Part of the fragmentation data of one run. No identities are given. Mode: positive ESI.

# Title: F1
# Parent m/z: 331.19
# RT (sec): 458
Product m/z & Abundance \\
331.1885 & 100.0 \\
95.0854 & 24.0 \\
313.1788 & 23.6 \\
157.1010 & 15.3 \\
105.0697 & 11.4 \\
171.1163 & 10.9 \\
119.0851 & 10.8 \\
313.1423 & 10.7 \\
271.1685 & 10.0 \\
285.1805 & 9.4 \\
121.1009 & 9.4 \\
93.0697 & 9.0 \\
107.0853 & 8.8 \\
145.1008 & 8.8 \\
183.1168 & 8.4 \\
133.1012 & 8.2 \\
285.1519 & 8.1 \\
161.0958 & 7.9 \\
$$$$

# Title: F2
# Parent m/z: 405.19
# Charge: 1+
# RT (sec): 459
Product m/z & Abundance \\
405.1877 & 100.0 \\
387.1762 & 35.7 \\
119.0853 & 25.8 \\
121.1008 & 19.9 \\
107.0854 & 19.0 \\
95.0852 & 17.7 \\
109.0646 & 17.5 \\
171.1162 & 17.4 \\
105.0696 & 17.4 \\
83.0491 & 17.3 \\
93.0697 & 17.3 \\
341.1732 & 16.7 \\
387.2699 & 16.0 \\
131.0853 & 15.9 \\
159.1166 & 15.8 \\
123.0804 & 15.5 \\
341.2104 & 15.3 \\
161.0958 & 15.1 \\
$$$$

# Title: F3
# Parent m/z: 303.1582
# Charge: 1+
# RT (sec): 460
Product m/z & Abundance \\
303.1576 & 100.0 \\
285.1481 & 37.2 \\
254.1098 & 31.1 \\
257.1529 & 29.5 \\
243.1370 & 28.0 \\
285.1840 & 22.2 \\
157.1008 & 18.4 \\
145.1010 & 17.2 \\
197.1320 & 16.8 \\
183.1164 & 16.2 \\
173.0959 & 16.2 \\
159.1164 & 15.2 \\
169.1008 & 14.8 \\
171.1169 & 14.7 \\
225.1268 & 14.1 \\
107.0853 & 14.1 \\
187.1115 & 13.4 \\
239.1430 & 13.4 \\
$$$$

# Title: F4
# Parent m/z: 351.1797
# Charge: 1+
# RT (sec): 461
Product m/z & Abundance \\
351.1785 & 100.0 \\
333.1687 & 62.7 \\
273.1483 & 42.9 \\
315.1577 & 37.8 \\
159.1167 & 36.1 \\
319.1531 & 35.0 \\
135.0801 & 34.7 \\
107.0854 & 34.5 \\
287.1636 & 33.7 \\
119.0853 & 33.5 \\
333.2055 & 33.0 \\
305.1740 & 32.8 \\
161.0963 & 31.3 \\
145.1009 & 29.9 \\
81.0699 & 29.2 \\
157.1008 & 29.1 \\
301.1425 & 28.7 \\
231.1372 & 28.6 \\
$$$$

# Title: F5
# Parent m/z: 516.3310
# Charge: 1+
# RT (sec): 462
Product m/z & Abundance \\
516.3317 & 100.0 \\
498.3207 & 47.8 \\
266.1743 & 18.0 \\
416.2787 & 7.4 \\
109.0645 & 7.3 \\
107.0853 & 7.0 \\
135.0804 & 6.4 \\
93.0699 & 5.9 \\
149.0959 & 5.7 \\
96.0806 & 5.5 \\
151.0752 & 5.5 \\
95.0489 & 3.5 \\
105.0697 & 3.3 \\
463.2103 & 3.1 \\
121.1009 & 3.0 \\
449.2193 & 3.0 \\
159.1167 & 3.0 \\
119.0857 & 3.0 \\
$$$$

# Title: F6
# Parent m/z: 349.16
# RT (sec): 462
Product m/z & Abundance \\
349.1624 & 100.0 \\
331.1897 & 46.2 \\
331.1524 & 36.1 \\
313.1793 & 34.0 \\
285.1479 & 30.4 \\
107.0852 & 29.2 \\
157.1010 & 28.3 \\
159.1169 & 27.5 \\
119.0853 & 27.4 \\
285.1841 & 26.8 \\
303.1582 & 26.7 \\
151.0749 & 25.3 \\
95.0854 & 25.2 \\
257.1528 & 24.1 \\
271.1685 & 24.0 \\
145.1014 & 23.5 \\
121.1008 & 22.3 \\
243.1379 & 21.8 \\
$$$$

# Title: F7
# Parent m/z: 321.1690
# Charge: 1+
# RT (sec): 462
Product m/z & Abundance \\
321.1677 & 100.0 \\
303.1582 & 53.2 \\
257.1530 & 29.0 \\
261.1481 & 26.9 \\
285.1478 & 26.6 \\
243.1376 & 26.3 \\
275.1636 & 25.2 \\
159.1164 & 22.8 \\
201.1267 & 20.4 \\
105.0697 & 19.9 \\
157.1009 & 19.5 \\
119.0854 & 18.4 \\
93.0697 & 17.9 \\
95.0853 & 17.9 \\
171.1166 & 17.2 \\
133.1011 & 16.9 \\
107.0852 & 16.9 \\
175.1113 & 16.7 \\
$$$$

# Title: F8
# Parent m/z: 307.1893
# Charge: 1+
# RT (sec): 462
Product m/z & Abundance \\
307.1892 & 100.0 \\
289.1790 & 90.7 \\
247.1322 & 67.1 \\
289.1428 & 59.8 \\
187.1115 & 49.6 \\
229.1222 & 49.2 \\
201.1273 & 47.6 \\
159.1166 & 46.3 \\
145.1008 & 44.6 \\
119.0853 & 43.8 \\
271.1686 & 43.6 \\
261.1478 & 40.6 \\
275.1273 & 39.0 \\
107.0852 & 38.9 \\
109.0645 & 38.4 \\
133.1011 & 35.7 \\
173.1325 & 34.6 \\
215.1067 & 34.5 \\
$$$$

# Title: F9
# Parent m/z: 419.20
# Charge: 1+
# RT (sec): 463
Product m/z & Abundance \\
95.0854 & 100.0 \\
401.1913 & 87.7 \\
81.0699 & 78.7 \\
107.0854 & 77.4 \\
109.0645 & 73.7 \\
341.1740 & 72.1 \\
161.0963 & 70.2 \\
105.0697 & 69.8 \\
119.0850 & 66.7 \\
133.1010 & 66.2 \\
159.1159 & 64.5 \\
171.1167 & 64.0 \\
109.1012 & 63.4 \\
135.0801 & 62.3 \\
387.1831 & 62.2 \\
383.1843 & 60.2 \\
143.0851 & 58.7 \\
123.0801 & 58.1 \\
$$$$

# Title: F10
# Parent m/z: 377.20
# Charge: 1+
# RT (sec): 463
Product m/z & Abundance \\
377.1945 & 100.0 \\
359.1844 & 39.8 \\
341.1737 & 27.8 \\
313.1790 & 26.7 \\
331.1900 & 24.9 \\
299.1633 & 24.2 \\
345.1688 & 22.6 \\
81.0699 & 22.5 \\
188.0698 & 22.5 \\
109.0647 & 21.6 \\
133.1008 & 21.5 \\
157.1007 & 20.1 \\
173.0955 & 20.0 \\
93.0695 & 20.0 \\
135.0802 & 19.7 \\
105.0697 & 19.7 \\
159.1164 & 19.5 \\
145.1007 & 18.8 \\
$$$$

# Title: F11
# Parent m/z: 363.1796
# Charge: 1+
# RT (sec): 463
Product m/z & Abundance \\
363.1785 & 100.0 \\
345.1688 & 62.0 \\
299.1634 & 33.6 \\
285.1476 & 29.9 \\
327.1578 & 29.9 \\
109.1010 & 27.8 \\
317.1744 & 27.7 \\
119.0853 & 27.4 \\
93.0695 & 26.1 \\
107.0853 & 25.9 \\
345.2063 & 25.6 \\
145.1009 & 24.7 \\
257.1525 & 24.5 \\
171.1163 & 23.1 \\
159.1165 & 22.4 \\
303.1580 & 21.3 \\
271.1686 & 21.3 \\
197.1321 & 21.3 \\
$$$$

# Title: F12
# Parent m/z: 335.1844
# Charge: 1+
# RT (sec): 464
Product m/z & Abundance \\
335.1839 & 100.0 \\
317.1742 & 70.7 \\
303.1581 & 41.9 \\
271.1685 & 38.0 \\
299.1632 & 37.0 \\
257.1531 & 35.4 \\
107.0855 & 34.2 \\
119.0852 & 33.3 \\
289.1790 & 33.1 \\
317.1376 & 32.8 \\
145.1010 & 32.5 \\
317.2121 & 30.3 \\
157.1009 & 29.8 \\
171.1162 & 29.6 \\
243.1372 & 27.1 \\
229.1222 & 25.6 \\
215.1066 & 25.2 \\
109.0647 & 25.1 \\
$$$$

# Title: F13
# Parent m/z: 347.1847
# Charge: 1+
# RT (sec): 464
Product m/z & Abundance \\
347.1837 & 100.0 \\
329.1739 & 41.5 \\
283.1684 & 26.1 \\
301.1791 & 24.8 \\
269.1537 & 19.2 \\
287.1637 & 17.9 \\
311.1635 & 17.6 \\
157.1010 & 17.5 \\
93.0698 & 17.1 \\
171.1166 & 16.8 \\
149.0959 & 16.7 \\
185.1321 & 15.5 \\
107.0853 & 15.3 \\
135.0801 & 14.7 \\
95.0852 & 14.4 \\
161.0961 & 13.5 \\
315.1580 & 13.4 \\
145.1008 & 13.1 \\
$$$$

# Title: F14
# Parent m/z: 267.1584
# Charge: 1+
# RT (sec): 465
Product m/z & Abundance \\
207.1376 & 100.0 \\
235.1324 & 91.1 \\
267.1580 & 88.2 \\
217.1219 & 39.5 \\
193.1221 & 31.3 \\
97.0646 & 29.5 \\
165.0907 & 26.8 \\
189.1270 & 24.3 \\
249.1478 & 22.5 \\
93.0698 & 18.4 \\
151.0751 & 17.4 \\
222.1850 & 17.0 \\
175.1112 & 15.5 \\
123.0802 & 15.3 \\
133.1010 & 14.6 \\
151.1115 & 13.6 \\
139.0752 & 13.6 \\
207.1024 & 12.9 \\
$$$$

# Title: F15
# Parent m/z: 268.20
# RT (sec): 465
Product m/z & Abundance \\
86.0348 & 100.0 \\
142.0973 & 30.7 \\
212.1390 & 14.2 \\
259.1745 & 3.6 \\
245.1772 & 3.0 \\
99.1168 & 2.8 \\
186.1598 & 2.6 \\
236.1357 & 1.5 \\
208.1400 & 1.1 \\
227.1036 & 1.1 \\
$$$$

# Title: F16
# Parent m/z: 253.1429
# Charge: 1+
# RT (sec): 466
Product m/z & Abundance \\
253.1404 & 100.0 \\
175.1115 & 98.8 \\
147.1167 & 88.2 \\
221.1170 & 86.1 \\
207.1377 & 86.1 \\
193.1220 & 85.5 \\
235.1324 & 64.0 \\
193.0857 & 63.4 \\
151.0752 & 58.1 \\
179.1190 & 52.8 \\
149.1324 & 51.9 \\
109.1011 & 46.2 \\
133.1011 & 42.0 \\
107.0854 & 40.7 \\
121.1010 & 37.5 \\
119.0854 & 37.4 \\
105.0697 & 35.9 \\
165.0908 & 35.7 \\
$$$$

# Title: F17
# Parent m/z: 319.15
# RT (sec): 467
Product m/z & Abundance \\
319.1534 & 100.0 \\
301.1787 & 44.8 \\
301.1423 & 44.0 \\
273.1479 & 37.0 \\
283.1682 & 25.6 \\
107.0854 & 22.8 \\
171.1163 & 22.0 \\
273.1841 & 21.7 \\
145.1009 & 20.5 \\
159.1163 & 20.3 \\
119.0852 & 20.2 \\
213.1263 & 19.8 \\
255.1741 & 19.2 \\
245.1533 & 19.1 \\
199.1106 & 18.9 \\
133.1009 & 18.9 \\
255.1358 & 18.7 \\
157.1008 & 18.6 \\
$$$$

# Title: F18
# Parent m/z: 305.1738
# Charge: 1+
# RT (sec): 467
Product m/z & Abundance \\
305.1736 & 100.0 \\
287.1635 & 45.1 \\
245.1530 & 35.3 \\
259.1688 & 27.8 \\
151.0751 & 24.6 \\
269.1529 & 22.5 \\
171.1166 & 20.5 \\
227.1428 & 19.8 \\
157.1010 & 19.8 \\
119.0853 & 19.4 \\
145.1010 & 18.7 \\
109.0646 & 18.4 \\
159.1168 & 17.6 \\
296.1926 & 17.3 \\
161.0959 & 16.8 \\
135.0804 & 16.3 \\
203.1061 & 16.1 \\
107.0852 & 16.0 \\
$$$$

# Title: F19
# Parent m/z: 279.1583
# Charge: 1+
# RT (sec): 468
Product m/z & Abundance \\
261.1479 & 100.0 \\
279.1583 & 82.4 \\
233.1533 & 62.4 \\
219.1377 & 31.5 \\
173.1323 & 27.8 \\
201.1271 & 27.2 \\
177.0910 & 27.1 \\
159.1168 & 25.8 \\
149.0231 & 24.5 \\
187.1481 & 24.4 \\
247.1325 & 24.1 \\
107.0854 & 23.8 \\
163.1115 & 23.5 \\
95.0854 & 23.3 \\
173.0958 & 23.2 \\
215.1423 & 22.3 \\
119.0854 & 21.8 \\
145.1012 & 21.7 \\
$$$$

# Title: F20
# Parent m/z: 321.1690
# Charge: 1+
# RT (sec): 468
Product m/z & Abundance \\
321.1683 & 100.0 \\
303.1582 & 61.2 \\
257.1534 & 31.8 \\
275.1634 & 30.6 \\
261.1481 & 29.3 \\
243.1374 & 29.1 \\
285.1479 & 27.1 \\
107.0852 & 23.4 \\
105.0697 & 23.3 \\
159.1165 & 23.2 \\
119.0855 & 22.7 \\
215.1426 & 22.3 \\
109.0645 & 21.3 \\
173.1322 & 20.6 \\
285.1842 & 20.2 \\
173.0955 & 20.2 \\
171.1165 & 19.6 \\
201.1271 & 19.3 \\
$$$$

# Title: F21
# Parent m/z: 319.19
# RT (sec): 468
Product m/z & Abundance \\
319.1901 & 100.0 \\
301.1427 & 87.7 \\
301.1788 & 86.7 \\
273.1479 & 85.1 \\
111.0438 & 70.0 \\
121.0645 & 68.2 \\
171.1165 & 64.1 \\
283.1685 & 59.4 \\
145.1010 & 50.1 \\
255.1375 & 47.4 \\
157.1009 & 46.7 \\
259.1314 & 46.7 \\
199.1118 & 46.6 \\
107.0853 & 46.5 \\
273.1841 & 45.0 \\
213.1267 & 45.0 \\
83.0491 & 44.0 \\
185.1317 & 44.0 \\
$$$$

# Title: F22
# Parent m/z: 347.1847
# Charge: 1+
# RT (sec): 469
Product m/z & Abundance \\
347.1839 & 100.0 \\
329.1740 & 52.1 \\
301.1789 & 29.6 \\
311.1630 & 25.2 \\
283.1685 & 22.6 \\
145.1010 & 17.9 \\
269.1530 & 16.7 \\
119.0856 & 16.7 \\
107.0854 & 15.6 \\
171.1166 & 15.4 \\
329.2097 & 15.2 \\
133.1010 & 15.1 \\
161.0957 & 14.8 \\
159.1170 & 14.8 \\
81.0699 & 14.8 \\
287.1633 & 14.8 \\
147.0802 & 14.1 \\
183.1169 & 14.0 \\
$$$$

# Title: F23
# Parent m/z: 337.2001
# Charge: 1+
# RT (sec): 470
Product m/z & Abundance \\
337.2001 & 100.0 \\
235.1324 & 85.7 \\
151.0752 & 37.6 \\
97.0283 & 27.1 \\
319.1895 & 17.2 \\
189.1270 & 17.0 \\
207.1374 & 16.4 \\
319.1528 & 16.1 \\
175.1114 & 15.8 \\
161.0959 & 14.3 \\
217.1226 & 14.3 \\
301.1791 & 14.0 \\
123.0804 & 13.2 \\
305.1738 & 13.0 \\
159.1165 & 13.0 \\
145.1008 & 12.9 \\
133.1007 & 12.6 \\
259.1323 & 12.4 \\
$$$$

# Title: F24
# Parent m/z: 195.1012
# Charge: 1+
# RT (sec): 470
Product m/z & Abundance \\
149.0959 & 100.0 \\
177.0907 & 94.6 \\
135.0802 & 83.9 \\
195.1013 & 75.8 \\
167.1064 & 22.8 \\
163.0750 & 16.7 \\
107.0853 & 16.2 \\
119.0853 & 15.9 \\
121.0646 & 14.1 \\
117.0697 & 10.3 \\
137.0595 & 10.3 \\
153.0907 & 10.0 \\
91.0540 & 9.8 \\
109.0646 & 9.1 \\
159.0803 & 8.8 \\
162.0673 & 7.7 \\
121.1009 & 6.8 \\
155.0700 & 5.6 \\
$$$$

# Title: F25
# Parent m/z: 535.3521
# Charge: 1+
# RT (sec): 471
Product m/z & Abundance \\
491.3625 & 100.0 \\
535.3538 & 64.0 \\
473.3520 & 51.1 \\
229.1822 & 16.1 \\
322.2522 & 14.9 \\
256.2052 & 12.5 \\
214.1585 & 10.8 \\
340.2983 & 9.7 \\
324.2669 & 6.8 \\
517.3442 & 4.0 \\
133.1012 & 3.9 \\
230.1542 & 3.5 \\
227.1673 & 3.1 \\
107.0855 & 2.9 \\
105.0702 & 2.8 \\
159.1174 & 2.7 \\
121.1015 & 2.7 \\
147.1161 & 2.4 \\
$$$$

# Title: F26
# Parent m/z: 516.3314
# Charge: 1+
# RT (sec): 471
Product m/z & Abundance \\
516.3323 & 100.0 \\
498.3207 & 51.2 \\
266.1743 & 32.7 \\
416.2799 & 9.1 \\
135.0806 & 5.1 \\
109.0646 & 5.0 \\
95.0489 & 4.6 \\
131.0855 & 4.3 \\
123.0804 & 3.7 \\
133.1012 & 3.7 \\
149.0960 & 3.6 \\
151.0757 & 3.6 \\
93.0697 & 3.5 \\
107.0855 & 2.1 \\
438.3029 & 2.0 \\
121.1009 & 2.0 \\
447.3449 & 2.0 \\
162.1276 & 1.9 \\
$$$$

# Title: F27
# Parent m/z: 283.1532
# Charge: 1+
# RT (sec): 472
Product m/z & Abundance \\
125.0959 & 100.0 \\
223.1322 & 77.2 \\
107.0854 & 56.4 \\
165.0908 & 50.5 \\
181.1219 & 45.6 \\
149.0596 & 39.9 \\
205.1221 & 38.5 \\
191.1064 & 28.8 \\
265.1418 & 25.4 \\
141.0544 & 25.3 \\
145.1008 & 24.1 \\
109.0646 & 23.6 \\
187.1115 & 23.0 \\
85.0284 & 22.2 \\
83.0854 & 21.9 \\
233.1168 & 20.4 \\
139.0752 & 20.2 \\
209.1160 & 19.5 \\
$$$$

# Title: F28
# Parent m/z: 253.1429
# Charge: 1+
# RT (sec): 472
Product m/z & Abundance \\
235.1323 & 100.0 \\
253.1414 & 97.9 \\
207.1376 & 77.4 \\
175.1116 & 75.1 \\
193.1221 & 75.1 \\
179.0702 & 65.6 \\
133.1010 & 58.2 \\
221.1172 & 56.9 \\
193.0855 & 56.1 \\
119.0854 & 55.4 \\
161.0958 & 52.7 \\
147.1166 & 52.1 \\
107.0854 & 50.1 \\
151.0753 & 49.1 \\
217.1221 & 45.9 \\
105.0699 & 40.8 \\
211.1321 & 39.2 \\
189.1269 & 39.1 \\
$$$$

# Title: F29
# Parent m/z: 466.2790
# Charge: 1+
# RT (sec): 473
Product m/z & Abundance \\
448.2689 & 100.0 \\
466.2807 & 68.4 \\
102.0548 & 15.9 \\
234.1483 & 9.3 \\
84.0444 & 9.2 \\
124.0756 & 8.5 \\
142.0861 & 8.1 \\
222.1486 & 5.2 \\
119.0853 & 4.4 \\
125.0596 & 4.2 \\
431.2011 & 3.6 \\
430.2585 & 3.4 \\
85.0648 & 3.1 \\
105.0697 & 3.0 \\
107.0855 & 2.8 \\
109.0648 & 2.8 \\
81.0700 & 2.7 \\
347.2220 & 2.6 \\
$$$$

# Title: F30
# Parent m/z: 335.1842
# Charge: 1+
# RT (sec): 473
Product m/z & Abundance \\
335.1839 & 100.0 \\
317.1741 & 59.2 \\
233.1169 & 41.2 \\
107.0854 & 35.9 \\
271.1686 & 34.8 \\
299.1632 & 32.4 \\
243.1373 & 31.6 \\
159.1166 & 30.5 \\
171.1165 & 30.5 \\
257.1534 & 29.2 \\
317.2300 & 28.9 \\
133.1011 & 28.9 \\
317.2104 & 28.6 \\
289.1790 & 28.3 \\
157.1008 & 25.6 \\
95.0853 & 25.6 \\
109.0647 & 25.5 \\
161.0961 & 25.2 \\
$$$$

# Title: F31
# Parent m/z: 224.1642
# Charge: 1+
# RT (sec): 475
Product m/z & Abundance \\
224.1643 & 100.0 \\
206.1537 & 72.1 \\
164.1067 & 24.1 \\
178.1222 & 4.9 \\
152.1067 & 4.7 \\
163.0990 & 4.1 \\
150.0911 & 3.4 \\
136.0755 & 2.2 \\
180.1379 & 1.6 \\
148.0753 & 1.6 \\
124.0757 & 1.4 \\
178.1583 & 1.4 \\
107.0853 & 1.3 \\
141.9586 & 0.9 \\
95.0855 & 0.9 \\
162.0911 & 0.9 \\
136.1115 & 0.8 \\
138.0905 & 0.7 \\
$$$$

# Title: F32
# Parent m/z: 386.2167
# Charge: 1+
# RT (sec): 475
Product m/z & Abundance \\
224.1642 & 100.0 \\
206.1536 & 72.6 \\
164.1066 & 12.4 \\
294.1689 & 10.1 \\
337.1636 & 8.1 \\
351.1795 & 6.7 \\
319.1530 & 5.7 \\
103.0390 & 5.4 \\
107.0849 & 5.0 \\
88.0755 & 4.9 \\
171.1161 & 4.9 \\
291.1584 & 4.6 \\
95.0854 & 4.5 \\
119.0851 & 4.4 \\
172.1155 & 4.3 \\
133.1007 & 4.3 \\
109.1008 & 4.3 \\
93.0697 & 4.2 \\
$$$$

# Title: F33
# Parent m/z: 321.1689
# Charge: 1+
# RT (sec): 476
Product m/z & Abundance \\
321.1684 & 100.0 \\
303.1583 & 59.4 \\
257.1534 & 41.6 \\
275.1637 & 37.5 \\
285.1479 & 29.2 \\
243.1371 & 28.1 \\
261.1479 & 26.0 \\
161.0955 & 23.6 \\
107.0854 & 22.8 \\
135.0801 & 22.7 \\
159.1165 & 21.3 \\
119.0852 & 20.7 \\
105.0696 & 20.7 \\
145.1007 & 19.8 \\
229.1580 & 19.6 \\
215.1422 & 19.5 \\
303.1950 & 19.5 \\
173.0960 & 19.4 \\
$$$$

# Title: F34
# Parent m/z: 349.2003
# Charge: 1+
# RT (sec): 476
Product m/z & Abundance \\
349.2002 & 100.0 \\
331.1894 & 68.4 \\
151.0749 & 45.2 \\
119.0853 & 39.0 \\
313.1783 & 37.4 \\
107.0853 & 35.3 \\
331.1529 & 35.2 \\
285.1841 & 35.1 \\
271.1681 & 35.0 \\
81.0698 & 33.1 \\
159.1165 & 32.9 \\
123.0802 & 31.0 \\
157.1009 & 30.9 \\
229.1218 & 30.5 \\
243.1372 & 29.0 \\
135.0803 & 28.9 \\
173.0958 & 28.5 \\
105.0697 & 27.9 \\
$$$$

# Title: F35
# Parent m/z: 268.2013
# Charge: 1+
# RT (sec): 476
Product m/z & Abundance \\
186.1597 & 100.0 \\
83.0491 & 42.6 \\
142.0972 & 41.9 \\
268.2014 & 17.5 \\
$$$$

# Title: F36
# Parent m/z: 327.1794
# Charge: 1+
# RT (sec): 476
Product m/z & Abundance \\
235.1688 & 100.0 \\
281.1740 & 96.1 \\
263.1636 & 39.6 \\
207.1011 & 21.7 \\
179.1062 & 16.8 \\
309.1692 & 13.3 \\
309.2182 & 10.4 \\
121.0646 & 5.3 \\
161.0960 & 4.6 \\
81.0700 & 4.4 \\
105.0695 & 4.2 \\
145.1007 & 4.2 \\
123.0801 & 4.2 \\
95.0854 & 4.1 \\
93.0695 & 4.1 \\
107.0853 & 3.9 \\
121.1009 & 3.9 \\
165.0906 & 3.8 \\
$$$$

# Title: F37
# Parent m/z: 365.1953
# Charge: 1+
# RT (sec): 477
Product m/z & Abundance \\
365.1943 & 100.0 \\
347.1845 & 89.4 \\
329.1743 & 63.5 \\
287.1633 & 63.2 \\
133.1009 & 63.0 \\
107.0854 & 57.9 \\
301.1790 & 55.2 \\
171.1164 & 54.0 \\
159.1164 & 52.6 \\
95.0851 & 50.2 \\
157.1008 & 47.7 \\
119.0853 & 46.9 \\
81.0699 & 46.3 \\
185.1319 & 45.0 \\
105.0697 & 44.8 \\
109.0648 & 44.3 \\
123.0801 & 42.8 \\
131.0855 & 39.9 \\
$$$$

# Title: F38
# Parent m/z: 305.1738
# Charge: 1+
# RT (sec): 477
Product m/z & Abundance \\
305.1735 & 100.0 \\
287.1634 & 45.4 \\
259.1687 & 30.8 \\
245.1527 & 27.4 \\
109.0646 & 22.0 \\
245.1153 & 20.7 \\
241.1582 & 20.6 \\
145.1008 & 19.6 \\
213.1269 & 19.4 \\
107.0854 & 19.1 \\
157.1009 & 19.0 \\
171.1166 & 19.0 \\
185.0956 & 18.9 \\
231.1373 & 18.6 \\
269.1527 & 18.2 \\
133.1008 & 18.1 \\
121.1008 & 17.1 \\
227.1423 & 17.1 \\
$$$$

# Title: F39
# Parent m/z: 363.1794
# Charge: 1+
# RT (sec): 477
Product m/z & Abundance \\
363.1781 & 100.0 \\
345.1688 & 43.0 \\
285.1477 & 36.3 \\
299.1632 & 32.0 \\
107.0853 & 27.7 \\
331.1523 & 27.4 \\
317.1737 & 26.5 \\
119.0853 & 25.9 \\
145.1011 & 24.4 \\
271.1687 & 23.5 \\
239.1432 & 23.4 \\
109.0646 & 23.2 \\
345.2056 & 23.1 \\
173.0957 & 22.9 \\
81.0698 & 22.5 \\
171.1164 & 22.4 \\
161.0957 & 22.2 \\
105.0694 & 22.0 \\
$$$$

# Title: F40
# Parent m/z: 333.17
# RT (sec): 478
Product m/z & Abundance \\
333.1678 & 100.0 \\
315.1581 & 44.5 \\
287.1633 & 43.0 \\
315.1947 & 29.6 \\
269.1530 & 28.0 \\
273.1480 & 25.2 \\
171.1165 & 23.7 \\
107.0853 & 22.4 \\
255.1373 & 21.9 \\
145.1009 & 20.8 \\
119.0852 & 19.4 \\
159.1166 & 18.8 \\
121.1011 & 18.5 \\
297.1808 & 18.4 \\
157.1010 & 18.4 \\
213.1270 & 18.3 \\
227.1425 & 18.3 \\
199.1110 & 18.0 \\
$$$$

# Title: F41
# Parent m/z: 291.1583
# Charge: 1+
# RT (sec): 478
Product m/z & Abundance \\
291.1577 & 100.0 \\
273.1478 & 47.0 \\
231.1374 & 35.8 \\
245.1531 & 34.5 \\
107.0852 & 34.2 \\
157.1007 & 31.2 \\
273.1839 & 31.2 \\
145.1008 & 30.7 \\
171.1165 & 29.9 \\
119.0852 & 29.7 \\
213.1266 & 28.1 \\
149.0957 & 27.9 \\
135.0801 & 25.1 \\
185.1319 & 24.3 \\
133.1012 & 23.8 \\
159.1165 & 22.9 \\
189.1272 & 22.7 \\
109.0647 & 22.2 \\
$$$$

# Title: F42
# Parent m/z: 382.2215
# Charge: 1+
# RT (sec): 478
Product m/z & Abundance \\
347.1849 & 100.0 \\
365.1959 & 52.5 \\
301.1785 & 30.4 \\
319.1898 & 21.2 \\
273.1838 & 20.8 \\
291.1948 & 17.4 \\
329.1731 & 11.9 \\
283.1689 & 11.4 \\
83.0491 & 11.1 \\
195.1378 & 10.9 \\
147.1164 & 10.8 \\
217.1216 & 9.1 \\
133.1007 & 8.4 \\
139.0751 & 8.3 \\
333.1687 & 8.1 \\
255.1744 & 7.7 \\
287.1640 & 7.4 \\
125.0594 & 6.9 \\
$$$$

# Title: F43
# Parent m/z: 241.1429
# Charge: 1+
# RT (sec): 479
Product m/z & Abundance \\
135.1165 & 100.0 \\
121.1009 & 99.7 \\
241.1423 & 60.8 \\
163.1114 & 60.0 \\
181.1219 & 56.0 \\
205.1219 & 55.0 \\
223.1323 & 43.9 \\
107.0854 & 37.1 \\
125.0958 & 35.5 \\
177.1270 & 26.3 \\
145.1009 & 23.5 \\
119.0854 & 20.6 \\
123.0802 & 17.3 \\
93.0697 & 16.5 \\
159.1168 & 15.7 \\
95.0853 & 15.2 \\
165.0907 & 15.0 \\
149.0958 & 12.9 \\
$$$$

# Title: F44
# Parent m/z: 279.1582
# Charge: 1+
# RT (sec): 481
Product m/z & Abundance \\
279.1576 & 100.0 \\
261.1480 & 56.8 \\
219.1371 & 32.6 \\
233.1531 & 31.0 \\
159.1165 & 23.8 \\
201.1263 & 21.6 \\
145.1009 & 21.6 \\
187.1112 & 21.3 \\
107.0853 & 21.2 \\
173.1323 & 19.9 \\
173.0959 & 19.6 \\
133.1008 & 19.4 \\
119.0853 & 19.1 \\
205.1215 & 18.3 \\
109.0648 & 18.0 \\
243.1369 & 17.7 \\
159.0803 & 17.4 \\
135.0802 & 17.3 \\
$$$$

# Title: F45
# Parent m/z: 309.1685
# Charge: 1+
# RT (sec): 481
Product m/z & Abundance \\
155.1064 & 100.0 \\
109.1011 & 96.4 \\
291.1948 & 67.8 \\
291.1581 & 66.9 \\
97.0646 & 66.8 \\
277.1427 & 62.9 \\
309.1679 & 62.9 \\
231.1380 & 52.9 \\
161.0959 & 47.8 \\
233.1532 & 45.7 \\
263.1636 & 44.9 \\
107.0853 & 43.4 \\
133.1008 & 42.6 \\
217.1213 & 41.4 \\
119.0855 & 40.5 \\
95.0854 & 39.5 \\
203.1061 & 39.4 \\
245.1533 & 39.4 \\
$$$$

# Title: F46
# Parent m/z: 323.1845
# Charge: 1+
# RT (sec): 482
Product m/z & Abundance \\
305.1737 & 100.0 \\
323.1828 & 74.3 \\
287.1635 & 70.3 \\
245.1529 & 61.8 \\
259.1688 & 61.0 \\
217.1222 & 54.4 \\
175.1112 & 53.5 \\
119.0853 & 51.4 \\
135.0800 & 51.2 \\
107.0852 & 50.4 \\
95.0853 & 48.7 \\
161.0956 & 47.9 \\
121.1010 & 47.8 \\
305.1377 & 47.6 \\
159.1165 & 47.4 \\
145.1009 & 46.8 \\
231.1014 & 45.0 \\
93.0696 & 44.1 \\
$$$$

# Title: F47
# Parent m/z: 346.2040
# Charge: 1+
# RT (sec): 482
Product m/z & Abundance \\
176.0736 & 100.0 \\
194.0841 & 68.2 \\
346.2041 & 48.0 \\
298.2003 & 41.1 \\
110.0598 & 32.5 \\
158.0631 & 30.9 \\
328.1932 & 21.0 \\
128.0703 & 19.1 \\
159.0471 & 8.0 \\
135.1165 & 5.1 \\
129.0544 & 3.6 \\
107.0852 & 3.4 \\
280.1899 & 3.2 \\
93.0696 & 3.0 \\
117.0366 & 2.9 \\
111.0437 & 2.7 \\
329.1754 & 2.4 \\
177.0577 & 2.3 \\
$$$$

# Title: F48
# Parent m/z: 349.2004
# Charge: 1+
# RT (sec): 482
Product m/z & Abundance \\
349.2006 & 100.0 \\
287.1611 & 76.5 \\
331.1902 & 67.2 \\
151.0750 & 40.2 \\
331.1526 & 38.2 \\
313.1786 & 35.9 \\
119.0853 & 35.5 \\
107.0853 & 33.6 \\
285.1841 & 32.3 \\
109.0645 & 31.6 \\
159.1166 & 31.0 \\
95.0854 & 31.0 \\
317.1742 & 30.8 \\
271.1686 & 30.6 \\
229.1214 & 30.0 \\
81.0700 & 29.4 \\
135.0800 & 28.5 \\
133.1008 & 28.4 \\
$$$$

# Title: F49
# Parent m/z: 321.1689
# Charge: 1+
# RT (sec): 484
Product m/z & Abundance \\
321.1678 & 100.0 \\
303.1582 & 59.5 \\
243.1375 & 41.2 \\
257.1526 & 35.7 \\
261.1475 & 33.2 \\
107.0854 & 32.3 \\
285.1477 & 30.6 \\
119.0852 & 30.4 \\
145.1008 & 28.3 \\
201.1273 & 27.5 \\
303.1947 & 26.8 \\
159.1165 & 26.0 \\
109.0644 & 25.3 \\
157.1009 & 25.2 \\
289.1429 & 25.1 \\
275.1635 & 23.8 \\
215.1427 & 23.3 \\
95.0853 & 22.5 \\
$$$$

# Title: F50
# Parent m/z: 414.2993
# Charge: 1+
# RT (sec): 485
Product m/z & Abundance \\
414.2997 & 100.0 \\
96.0806 & 94.0 \\
396.2899 & 17.7 \\
98.0963 & 7.2 \\
95.0490 & 5.8 \\
320.2574 & 5.7 \\
107.0854 & 5.6 \\
109.0645 & 5.4 \\
93.0699 & 5.0 \\
365.1585 & 4.4 \\
95.0854 & 4.4 \\
81.0574 & 4.1 \\
109.1011 & 4.0 \\
119.0856 & 4.0 \\
121.0647 & 4.0 \\
137.0591 & 3.8 \\
147.1168 & 3.7 \\
126.0908 & 3.6 \\
$$$$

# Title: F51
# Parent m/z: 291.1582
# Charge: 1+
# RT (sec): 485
Product m/z & Abundance \\
291.1578 & 100.0 \\
245.1531 & 52.2 \\
235.0961 & 50.0 \\
273.1479 & 44.9 \\
273.1843 & 41.6 \\
231.1376 & 41.3 \\
171.1168 & 28.6 \\
157.1010 & 26.8 \\
145.1008 & 26.5 \\
189.1267 & 25.2 \\
107.0855 & 24.4 \\
185.1322 & 22.9 \\
119.0854 & 22.2 \\
143.0852 & 22.1 \\
149.0595 & 21.9 \\
95.0853 & 21.2 \\
161.0960 & 21.1 \\
175.1116 & 21.1 \\
$$$$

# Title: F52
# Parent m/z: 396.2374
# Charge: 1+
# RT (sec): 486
Product m/z & Abundance \\
83.0491 & 100.0 \\
165.0908 & 47.6 \\
179.1427 & 30.2 \\
95.0490 & 23.2 \\
107.0854 & 22.4 \\
95.0853 & 20.6 \\
139.1115 & 20.4 \\
123.0803 & 19.6 \\
396.2366 & 19.3 \\
121.1010 & 17.5 \\
163.1113 & 16.7 \\
360.2173 & 12.7 \\
115.0751 & 12.6 \\
378.2276 & 11.7 \\
140.1067 & 11.3 \\
143.0702 & 11.2 \\
93.0697 & 11.0 \\
361.2021 & 9.9 \\
$$$$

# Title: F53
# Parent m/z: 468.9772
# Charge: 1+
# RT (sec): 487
Product m/z & Abundance \\
468.9772 & 100.0 \\
174.0673 & 28.4 \\
169.0129 & 14.2 \\
175.0751 & 9.8 \\
168.0050 & 2.5 \\
326.9506 & 2.2 \\
186.0156 & 2.2 \\
146.0723 & 1.6 \\
300.9711 & 1.6 \\
342.0732 & 0.9 \\
327.0490 & 0.9 \\
209.0434 & 0.9 \\
324.0630 & 0.7 \\
81.0699 & 0.7 \\
131.0491 & 0.7 \\
208.0364 & 0.7 \\
341.0648 & 0.7 \\
145.0645 & 0.7 \\
$$$$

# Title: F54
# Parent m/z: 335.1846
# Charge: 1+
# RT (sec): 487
Product m/z & Abundance \\
335.1838 & 100.0 \\
317.1738 & 57.2 \\
271.1689 & 35.7 \\
289.1791 & 33.7 \\
303.1583 & 28.9 \\
317.2111 & 28.5 \\
159.1166 & 27.3 \\
299.1634 & 27.1 \\
257.1535 & 26.7 \\
119.0853 & 25.0 \\
151.0750 & 25.0 \\
243.1369 & 24.9 \\
145.1008 & 23.9 \\
133.1009 & 23.6 \\
173.1321 & 22.9 \\
173.0960 & 22.8 \\
123.0802 & 22.5 \\
187.1114 & 21.9 \\
$$$$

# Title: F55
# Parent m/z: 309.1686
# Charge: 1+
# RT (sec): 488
Product m/z & Abundance \\
309.1679 & 100.0 \\
291.1583 & 95.8 \\
263.1641 & 84.7 \\
97.0647 & 69.7 \\
231.1374 & 50.8 \\
245.1534 & 50.4 \\
214.1586 & 43.6 \\
95.0853 & 39.5 \\
109.1009 & 39.4 \\
107.0855 & 38.9 \\
93.0698 & 37.1 \\
155.1064 & 36.8 \\
217.1215 & 36.3 \\
235.0954 & 36.0 \\
291.1942 & 36.0 \\
189.0908 & 35.4 \\
161.0957 & 34.7 \\
203.1431 & 34.0 \\
$$$$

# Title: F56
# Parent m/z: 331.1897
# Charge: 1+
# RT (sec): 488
Product m/z & Abundance \\
331.1888 & 100.0 \\
313.1787 & 40.4 \\
285.1841 & 20.4 \\
107.0853 & 15.9 \\
271.1688 & 15.1 \\
177.0900 & 14.3 \\
197.1318 & 13.5 \\
145.1010 & 13.4 \\
119.0853 & 13.4 \\
133.1010 & 12.3 \\
185.1321 & 12.3 \\
105.0698 & 12.2 \\
161.0956 & 12.2 \\
295.1689 & 12.2 \\
157.1010 & 12.0 \\
253.1573 & 11.8 \\
95.0853 & 11.8 \\
121.1012 & 11.6 \\
$$$$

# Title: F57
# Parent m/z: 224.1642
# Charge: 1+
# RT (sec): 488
Product m/z & Abundance \\
224.1642 & 100.0 \\
206.1536 & 77.0 \\
164.1066 & 25.3 \\
138.0911 & 6.8 \\
178.1222 & 5.8 \\
152.1067 & 4.5 \\
163.0989 & 3.9 \\
150.0911 & 3.2 \\
110.0599 & 2.6 \\
136.0754 & 2.3 \\
180.1379 & 1.7 \\
148.0752 & 1.6 \\
178.1580 & 1.3 \\
124.0755 & 1.3 \\
107.0852 & 1.2 \\
110.0963 & 1.0 \\
162.0912 & 0.9 \\
135.1162 & 0.8 \\
$$$$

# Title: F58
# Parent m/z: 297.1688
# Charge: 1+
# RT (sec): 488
Product m/z & Abundance \\
193.1220 & 100.0 \\
261.1478 & 41.0 \\
219.1374 & 18.3 \\
109.0647 & 18.1 \\
187.1114 & 16.9 \\
243.1375 & 16.6 \\
151.0751 & 15.9 \\
279.1594 & 13.9 \\
233.1159 & 13.6 \\
265.1429 & 12.0 \\
205.1221 & 11.8 \\
171.1013 & 10.0 \\
177.0909 & 9.6 \\
159.1166 & 9.5 \\
135.0802 & 9.5 \\
139.0751 & 8.9 \\
169.1011 & 8.8 \\
159.0803 & 8.5 \\
$$$$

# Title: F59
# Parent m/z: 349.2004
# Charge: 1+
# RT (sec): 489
Product m/z & Abundance \\
349.2002 & 100.0 \\
331.1896 & 59.9 \\
285.1841 & 35.9 \\
313.1788 & 35.0 \\
157.1012 & 32.7 \\
331.1525 & 32.5 \\
271.1677 & 32.4 \\
119.0855 & 32.3 \\
145.1010 & 32.1 \\
109.0646 & 31.6 \\
107.0853 & 31.2 \\
201.1265 & 30.1 \\
173.0960 & 29.5 \\
159.1165 & 28.9 \\
171.1163 & 28.6 \\
187.1114 & 28.3 \\
287.1614 & 28.2 \\
303.1940 & 27.8 \\
$$$$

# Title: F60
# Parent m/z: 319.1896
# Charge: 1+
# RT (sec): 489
Product m/z & Abundance \\
319.1901 & 100.0 \\
301.1788 & 64.9 \\
145.1010 & 27.3 \\
283.1686 & 26.1 \\
273.1839 & 26.0 \\
301.1429 & 25.5 \\
175.1115 & 20.8 \\
199.1117 & 20.7 \\
227.1431 & 20.1 \\
171.1165 & 19.8 \\
159.1165 & 19.8 \\
273.1481 & 19.5 \\
157.1006 & 19.5 \\
107.0853 & 19.4 \\
95.0854 & 18.7 \\
217.1222 & 18.4 \\
133.1010 & 18.0 \\
259.1302 & 17.7 \\
$$$$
